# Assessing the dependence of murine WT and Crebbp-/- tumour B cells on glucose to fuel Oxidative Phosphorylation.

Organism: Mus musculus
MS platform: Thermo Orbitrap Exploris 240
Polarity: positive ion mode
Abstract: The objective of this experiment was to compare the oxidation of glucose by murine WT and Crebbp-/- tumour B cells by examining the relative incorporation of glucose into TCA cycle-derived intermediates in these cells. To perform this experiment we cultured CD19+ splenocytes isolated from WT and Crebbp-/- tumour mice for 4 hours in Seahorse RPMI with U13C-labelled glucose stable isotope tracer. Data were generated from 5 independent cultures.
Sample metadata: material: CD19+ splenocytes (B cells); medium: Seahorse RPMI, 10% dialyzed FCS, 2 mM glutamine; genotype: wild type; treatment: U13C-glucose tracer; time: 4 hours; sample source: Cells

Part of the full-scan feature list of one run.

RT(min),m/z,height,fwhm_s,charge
17.00,194.118,1.1e6,5,-
17.08,112.087,1.2e6,22,-
17.13,234.077,4.3e6,4,-
17.13,214.091,2.2e6,11,-
17.21,234.077,4.5e6,13,-
17.21,214.091,2.3e6,4,-
17.28,100.076,6.7e6,25,-
17.28,214.091,2.3e6,9,-
17.38,171.113,2.2e6,116,-
17.43,194.118,1.0e6,4,-
17.48,212.095,5.2e7,103,-
17.50,100.076,6.8e6,12,1
17.56,194.118,1.1e6,8,-
17.58,212.095,5.4e7,8,-
17.58,214.091,2.5e6,15,-
17.68,212.095,5.7e7,5,-
17.68,234.077,4.3e6,5,-
17.68,214.091,2.7e6,13,1
17.68,194.118,1.0e6,11,-
17.74,100.076,7.1e6,16,-
17.78,194.085,1.4e6,43,-
17.79,202.078,1.4e6,176,-
17.89,214.091,2.5e6,6,1
17.91,213.098,4.4e6,206,1
17.91,171.113,2.4e6,85,-
17.91,194.118,1.0e6,11,-
17.93,194.085,1.3e6,16,-
17.98,100.076,6.9e6,8,-
18.04,100.076,6.4e6,6,-
18.09,212.095,5.8e7,72,-
18.09,214.091,2.7e6,11,-
18.22,104.071,1.5e6,98,-
18.24,214.091,2.5e6,11,1
18.24,194.085,1.3e6,28,-
18.26,234.077,3.6e6,10,-
18.36,234.077,3.5e6,35,-
18.41,100.076,6.8e6,8,-
18.66,194.085,1.1e6,28,-
18.69,214.091,2.2e6,5,-
18.75,100.076,7.0e6,24,-
18.80,100.076,7.0e6,4,-
18.90,214.091,1.8e6,4,-
19.05,100.076,7.0e6,13,-
19.08,212.095,4.5e7,22,-
19.08,214.091,2.1e6,22,-
19.08,194.085,1.0e6,20,-
19.12,228.196,2.2e6,6,-
19.15,100.076,6.1e6,5,-
19.17,234.077,4.9e6,25,1
19.18,171.113,2.3e6,28,-
19.18,104.071,1.4e6,15,-
19.21,228.196,3.8e6,6,1
19.21,276.196,3.2e6,16,1
19.21,383.218,1.5e6,23,1
19.23,338.342,1.4e6,16,1
19.23,405.200,1.2e6,21,-
19.24,112.087,1.7e6,36,-
19.28,175.123,1.3e6,18,-
19.29,95.061,1.1e6,22,1
19.35,100.076,6.1e6,12,-
19.42,85.076,1.1e6,4,-
19.43,100.076,5.2e6,5,-
19.61,85.076,1.2e6,3,-
19.66,112.087,1.2e6,4,-
19.68,85.076,1.2e6,3,-
19.69,100.076,5.7e6,4,-
19.69,202.078,1.2e6,8,-
19.79,171.113,1.9e6,26,-
19.79,202.078,1.2e6,21,-
19.79,175.123,1.2e6,26,-
19.87,85.076,1.4e6,8,-
19.90,85.076,2.1e6,5,1
19.90,175.123,1.4e6,7,-
19.90,112.087,1.3e6,25,-
19.90,98.071,1.0e6,4,-
19.95,100.076,5.5e6,4,-
20.00,100.076,6.0e6,7,-
20.03,175.123,1.5e6,9,-
20.08,161.107,3.0e6,55,-
20.14,112.087,1.1e6,9,-
20.19,100.076,6.5e6,7,-
20.20,85.076,2.3e6,5,1
20.20,202.078,1.2e6,9,-
20.22,161.107,3.2e6,9,-
20.28,202.078,1.2e6,10,-
20.30,161.107,3.3e6,10,-
20.34,234.077,1.2e6,10,-
20.36,85.076,2.0e6,4,-
20.41,103.087,1.1e6,7,-
20.45,161.107,3.2e6,4,-
20.45,202.078,1.2e6,7,-
20.57,147.092,1.3e6,113,-
20.60,85.076,2.4e6,4,-
20.63,161.107,3.3e6,11,-
20.68,100.076,6.4e6,13,-
20.68,202.078,1.3e6,19,-
20.69,234.077,1.2e6,18,-
20.71,175.123,1.6e6,155,-
20.74,85.076,1.8e6,4,1
20.79,100.076,6.2e6,4,-
20.85,234.077,1.2e6,11,-
20.87,85.076,1.7e6,4,-
20.88,161.107,3.2e6,4,-
20.88,202.078,1.2e6,4,-
20.94,161.107,3.2e6,22,-
20.99,100.076,6.3e6,7,-
21.02,85.076,1.0e6,3,-
21.06,234.077,1.3e6,10,-
21.20,85.076,1.4e6,6,-
21.23,202.078,1.3e6,22,-
21.24,234.077,1.5e6,11,-
21.26,315.301,1.4e6,27,-
21.39,85.076,1.6e6,4,1
21.39,202.078,1.3e6,13,-
21.40,100.076,6.2e6,15,-
21.42,234.077,1.6e6,13,-
21.47,161.107,2.9e6,11,-
21.50,171.113,3.1e6,112,-
21.54,85.076,1.1e6,3,-
21.59,100.076,6.1e6,6,-
21.59,234.077,1.7e6,8,-
21.67,202.078,1.2e6,4,-
21.75,85.076,2.4e6,4,-
21.75,103.087,1.3e6,4,-
21.80,234.077,1.8e6,8,-
21.86,202.078,1.3e6,12,-
21.89,85.076,1.5e6,4,-
22.03,100.076,5.4e6,4,-
22.03,202.078,1.3e6,11,-
22.06,161.107,2.7e6,8,-
22.06,234.077,2.0e6,11,-
22.11,85.076,1.6e6,4,-
22.11,98.071,1.4e6,4,-
22.17,234.077,2.1e6,8,-
22.19,161.107,2.7e6,8,-
22.19,112.087,1.2e6,96,-
22.25,161.107,2.6e6,7,-
22.27,112.087,1.2e6,7,-
22.28,202.078,1.3e6,9,-
22.33,85.076,1.7e6,4,-
22.36,234.077,2.2e6,11,-
22.36,112.087,1.3e6,7,-
22.44,161.107,2.6e6,22,-
22.44,85.076,2.2e6,4,-
22.44,103.087,1.2e6,4,-
22.46,202.078,1.3e6,22,-
22.47,104.071,1.7e6,144,-
22.51,234.077,2.2e6,8,-
22.52,100.076,5.7e6,17,-
22.55,104.071,1.7e6,8,-
22.57,234.077,2.3e6,8,-
22.57,85.076,1.2e6,6,-
22.76,100.076,5.7e6,11,-
22.76,112.087,1.2e6,14,-
22.76,202.078,1.2e6,6,-
22.81,161.107,2.5e6,16,-
22.82,100.076,5.4e6,5,-
22.87,85.076,1.3e6,3,-
22.89,234.077,2.5e6,16,-
22.93,100.076,5.4e6,4,-
